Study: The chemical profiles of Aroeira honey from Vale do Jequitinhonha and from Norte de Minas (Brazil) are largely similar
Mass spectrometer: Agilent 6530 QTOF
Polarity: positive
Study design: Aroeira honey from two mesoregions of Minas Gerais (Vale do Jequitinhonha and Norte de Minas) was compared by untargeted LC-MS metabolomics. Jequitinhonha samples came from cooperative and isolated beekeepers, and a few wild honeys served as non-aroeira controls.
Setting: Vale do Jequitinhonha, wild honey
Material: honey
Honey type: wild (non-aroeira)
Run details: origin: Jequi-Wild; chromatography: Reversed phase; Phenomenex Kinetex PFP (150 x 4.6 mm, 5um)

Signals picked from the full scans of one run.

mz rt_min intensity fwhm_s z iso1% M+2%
126.949 9.69 9.9e2 14 - - -
199.087 9.70 2.0e3 4 - - -
163.040 9.70 1.1e3 8 - - -
223.063 9.70 1.0e3 2 - - -
132.102 9.70 9.0e2 7 - - -
261.126 9.71 1.6e3 5 - - -
295.115 9.71 1.4e3 4 - - -
389.182 9.71 1.3e3 3 - - -
137.096 9.71 1.1e3 22 - - -
133.101 9.71 9.6e2 16 - - -
350.255 9.71 9.2e2 6 - - -
399.128 9.72 1.4e3 12 1 44 -
305.158 9.72 1.3e3 7 - - -
382.148 9.72 1.2e3 14 - - -
393.213 9.72 1.1e3 3 - - -
134.941 9.72 9.4e2 6 - - -
137.965 9.73 1.2e3 9 - - -
141.961 9.73 1.2e3 7 - - -
340.266 9.73 8.9e2 3 - - -
347.123 9.74 2.0e3 14 - - -
391.284 9.74 1.4e3 5 - - -
282.099 9.74 1.1e3 15 - - -
548.204 9.74 1.1e3 14 - - -
273.092 9.74 1.0e3 8 - - -
217.104 9.75 9.8e2 3 - - -
287.139 9.76 1.7e3 5 - - -
319.118 9.76 1.2e3 4 - - -
363.199 9.76 1.2e3 7 - - -
317.117 9.76 1.1e3 9 - - -
349.135 9.77 1.4e3 5 - - -
201.125 9.77 1.1e3 21 - - -
309.130 9.77 1.0e3 7 - - -
111.045 9.77 1.0e3 16 - - -
425.159 9.78 1.8e3 3 - - -
349.140 9.78 1.6e3 10 - - -
217.119 9.78 1.4e3 5 - - -
152.982 9.78 1.3e3 19 - - -
332.130 9.78 1.2e3 8 - - -
149.096 9.78 1.1e3 14 - - -
124.038 9.78 1.0e3 6 - - -
151.032 9.78 9.7e2 5 - - -
943.995 9.78 9.2e2 14 - - -
153.136 9.78 9.1e2 4 - - -
247.134 9.79 1.2e3 5 - - -
170.995 9.79 1.1e3 14 - - -
393.209 9.79 1.0e3 15 - - -
415.255 9.79 2.3e3 5 1 21 -
139.112 9.79 2.1e3 4 - - -
261.125 9.79 1.8e3 6 - - -
216.124 9.79 1.1e3 9 - - -
211.130 9.79 9.4e2 2 - - -
432.278 9.80 1.6e3 5 - - -
372.168 9.80 1.1e3 5 - - -
317.121 9.80 1.0e3 2 - - -
311.139 9.80 9.0e2 10 - - -
122.055 9.80 8.8e2 7 - - -
195.092 9.81 3.1e3 5 - - -
432.283 9.81 1.8e3 5 - - -
363.113 9.81 1.1e3 20 - - -
335.102 9.82 1.4e3 27 - - -
289.124 9.82 9.2e2 7 - - -
225.106 9.83 1.8e3 5 - - -
441.803 9.83 1.6e3 49 - - -
109.076 9.83 1.2e3 3 - - -
179.070 9.83 1.1e3 6 - - -
144.102 9.83 9.4e2 5 - - -
229.101 9.83 9.0e2 3 - - -
395.160 9.84 1.8e3 4 - - -
396.164 9.84 9.9e2 4 - - -
166.960 9.84 8.7e2 12 - - -
335.107 9.85 1.3e3 4 - - -
109.029 9.85 1.2e3 7 - - -
139.075 9.85 1.2e3 6 - - -
136.113 9.85 1.2e3 8 - - -
391.284 9.85 1.1e3 6 - - -
111.081 9.85 9.3e2 4 - - -
163.113 9.85 2.9e3 4 - - -
153.139 9.85 9.6e2 4 - - -
333.151 9.86 1.9e3 9 - - -
109.066 9.86 1.2e3 5 - - -
130.065 9.86 9.8e2 11 - - -
125.096 9.86 9.7e2 9 - - -
382.145 9.86 9.2e2 7 - - -
357.153 9.87 2.3e3 4 - - -
563.210 9.87 2.3e3 5 1 45 -
284.111 9.87 2.1e3 29 - - -
315.155 9.87 1.9e3 19 - - -
305.159 9.87 1.1e3 4 - - -
365.158 9.87 9.6e2 9 - - -
313.177 9.87 9.5e2 32 - - -
158.097 9.88 1.6e3 6 - - -
158.155 9.88 1.2e3 16 - - -
126.968 9.88 9.9e2 31 - - -
111.011 9.88 9.6e2 10 - - -
369.151 9.89 2.4e3 9 - - -
451.212 9.89 1.8e3 3 - - -
571.237 9.90 2.1e3 24 - - -
325.127 9.90 1.9e3 19 - - -
289.164 9.90 1.1e3 3 - - -
150.127 9.90 9.2e2 6 - - -
